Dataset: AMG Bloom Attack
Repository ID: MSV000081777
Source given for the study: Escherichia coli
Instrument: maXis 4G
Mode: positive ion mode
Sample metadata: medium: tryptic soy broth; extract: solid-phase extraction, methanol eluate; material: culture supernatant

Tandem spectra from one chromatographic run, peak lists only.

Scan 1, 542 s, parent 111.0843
m/z       相対強度
82.060    6
87.996    15
97.003    59
98.001    18
106.009   17
109.010   6
111.086   100

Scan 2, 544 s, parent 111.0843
m/z       相対強度
87.928    4
88.997    12
97.002    57
98.001    14
106.008   50
107.006   30
109.012   5
111.084   100

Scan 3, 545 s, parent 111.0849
m/z       相対強度
87.998    19
88.997    11
97.003    46
97.985    4
98.000    12
101.003   2
106.008   52
107.003   9
109.010   6
111.085   100

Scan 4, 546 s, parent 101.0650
m/z       相対強度
100.069   11
100.092   6
101.066   100
101.102   14

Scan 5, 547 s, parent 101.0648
m/z       相対強度
98.002    8
101.064   100

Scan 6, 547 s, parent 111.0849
m/z       相対強度
87.998    6
93.043    6
97.004    13
98.002    13
106.008   19
111.085   100

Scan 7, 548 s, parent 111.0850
m/z       相対強度
88.001    12
88.997    6
92.996    6
93.038    7
95.065    7
97.004    58
106.009   25
107.007   7
111.085   100

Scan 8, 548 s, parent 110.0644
m/z       相対強度
88.001    10
97.002    15
106.009   26
110.064   100

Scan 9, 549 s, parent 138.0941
m/z       相対強度
78.028    5
95.054    9
96.074    9
98.039    8
109.068   5
110.073   7
121.071   7
138.096   100

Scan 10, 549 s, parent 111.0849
m/z       相対強度
78.996    6
84.953    4
87.951    4
87.998    9
97.004    24
97.890    4
98.000    13
100.005   9
102.947   3
106.007   17
107.006   10
108.008   6
109.011   7
111.086   100

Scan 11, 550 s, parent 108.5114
m/z       相対強度
97.001    100

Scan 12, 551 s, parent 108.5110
m/z       相対強度
93.053    72
106.008   100

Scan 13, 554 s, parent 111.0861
m/z       相対強度
83.081    3
83.993    6
88.001    14
93.037    3
97.005    45
97.062    6
98.006    19
100.008   3
106.009   30
111.085   100

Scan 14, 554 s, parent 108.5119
m/z       相対強度
108.065   39
108.076   63
108.511   100

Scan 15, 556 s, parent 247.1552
m/z       相対強度
80.944    17
83.056    7
90.973    8
107.047   5
109.965   5
118.051   6
124.045   4
124.080   100
125.084   3
135.944   3
144.072   5
148.085   3
149.082   4
164.897   5
165.106   4
174.124   5
181.977   8
189.107   5
192.103   4
201.092   6
202.031   5
203.095   6
206.135   7
212.869   4
230.873   6
245.135   4
247.153   13

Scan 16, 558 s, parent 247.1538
m/z       相対強度
80.945    7
90.970    11
106.086   7
107.052   5
110.063   6
124.081   100
135.962   8
137.066   4
146.089   4
147.047   7
148.080   22
153.975   5
164.994   6
173.110   10
189.108   6
191.094   4
200.111   8
206.128   7
229.087   6
247.154   13

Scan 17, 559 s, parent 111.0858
m/z       相対強度
88.000    7
88.998    6
97.004    66
97.078    5
101.007   15
101.068   8
106.009   37
107.008   15
111.085   100

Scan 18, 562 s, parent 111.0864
m/z       相対強度
83.053    4
88.999    3
93.054    3
94.059    3
96.904    3
97.005    33
98.003    3
100.009   3
102.956   2
106.009   7
106.987   4
111.086   100

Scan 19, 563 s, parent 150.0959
m/z       相対強度
92.032    12
97.070    9
109.074   10
110.064   26
124.967   6
134.069   26
136.092   9
150.094   100

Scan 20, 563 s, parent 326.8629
m/z       相対強度
80.943    8
90.973    100
117.952   7
135.086   9
158.961   20
178.915   7
186.215   7
210.032   7
217.063   6
230.868   7
232.971   8
238.823   10
241.025   8
244.103   9
246.896   7
252.106   7
261.882   18
295.144   10
300.146   6
325.231   6
325.311   5

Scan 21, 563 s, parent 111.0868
m/z       相対強度
78.993    9
88.001    7
94.062    4
97.006    23
102.953   8
106.012   40
107.007   14
109.011   6
111.087   100

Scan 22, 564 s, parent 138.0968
m/z       相対強度
94.062    8
95.053    7
98.055    6
110.056   9
122.068   10
122.960   6
138.096   100

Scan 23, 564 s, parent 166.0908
m/z       相対強度
83.057    4
84.039    9
107.039   4
109.035   4
111.077   3
120.078   4
121.083   3
122.060   6
123.079   9
124.056   6
124.081   100
125.083   24
125.116   6
137.098   3
138.051   4
138.089   5
148.084   12
149.075   6
149.103   4
166.092   92

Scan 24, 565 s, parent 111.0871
m/z       相対強度
88.001    8
97.011    6
106.010   14
109.008   5
111.088   100

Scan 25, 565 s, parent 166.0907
m/z       相対強度
82.937    3
84.042    14
96.043    3
107.056   5
109.061   3
123.089   6
124.082   100
125.077   15
126.062   2
148.080   15
149.104   5
166.088   59

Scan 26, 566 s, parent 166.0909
m/z       相対強度
81.039    3
84.041    9
104.053   3
107.067   4
107.958   2
109.104   4
120.065   3
123.075   3
123.088   3
124.081   100
125.067   26
135.062   5
148.083   8
149.084   8
166.091   80

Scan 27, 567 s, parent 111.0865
m/z       相対強度
88.002    17
88.999    4
92.043    3
97.006    20
98.005    4
102.949   2
106.009   12
107.007   2
109.015   8
111.086   100

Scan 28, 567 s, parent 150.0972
m/z       相対強度
80.946    31
97.074    13
109.060   12
110.054   19
110.069   20
111.051   43
123.065   17
123.090   12
132.048   18
133.072   16
134.075   14
150.095   100

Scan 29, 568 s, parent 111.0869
m/z       相対強度
88.003    20
88.996    3
97.006    20
98.004    3
106.008   14
107.008   4
111.088   100

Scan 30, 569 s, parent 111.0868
m/z       相対強度
88.000    17
97.005    47
98.002    9
99.002    4
106.011   36
111.087   100
